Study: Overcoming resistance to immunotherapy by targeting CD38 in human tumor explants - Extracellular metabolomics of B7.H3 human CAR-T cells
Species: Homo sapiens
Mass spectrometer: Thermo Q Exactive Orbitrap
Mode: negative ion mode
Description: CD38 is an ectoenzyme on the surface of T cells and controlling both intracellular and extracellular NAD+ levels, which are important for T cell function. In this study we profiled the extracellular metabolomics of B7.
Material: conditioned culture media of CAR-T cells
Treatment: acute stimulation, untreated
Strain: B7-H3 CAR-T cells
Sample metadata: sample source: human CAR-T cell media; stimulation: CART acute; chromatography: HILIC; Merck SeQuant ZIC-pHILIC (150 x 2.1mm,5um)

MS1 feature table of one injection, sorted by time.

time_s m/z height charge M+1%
269 220.107 2.6e5 - -
271 228.138 5.2e5 - -
271 296.100 4.5e5 - -
271 465.180 2.9e5 - -
271 164.035 2.5e5 - -
271 239.076 2.2e5 - -
272 219.106 2.1e6 - -
272 541.112 1.6e6 1 28
272 189.004 1.4e6 - -
272 112.040 4.7e5 - -
272 103.999 3.4e5 - -
272 185.012 2.8e5 - -
273 157.087 4.3e5 - -
274 96.977 7.8e5 - -
274 211.024 5.5e5 - -
274 455.075 3.6e5 - -
274 218.054 3.0e5 - -
274 130.033 2.2e5 - -
275 110.975 2.1e6 - -
275 95.980 1.2e6 - -
275 236.092 1.1e6 - -
275 145.052 6.2e5 - -
275 144.103 5.9e5 - -
275 163.062 4.6e5 - -
275 121.052 4.5e5 - -
275 148.051 4.4e5 - -
275 122.036 4.2e5 - -
275 164.058 4.2e5 - -
275 175.061 3.5e5 - -
275 159.067 2.8e5 - -
275 202.072 2.7e5 - -
275 215.067 2.7e5 - -
275 112.055 2.5e5 - -
275 99.020 2.3e5 - -
277 115.070 1.2e6 - -
277 145.014 8.8e5 - -
277 143.976 5.4e5 - -
277 113.048 4.6e5 - -
277 130.022 4.2e5 - -
277 177.040 3.1e5 - -
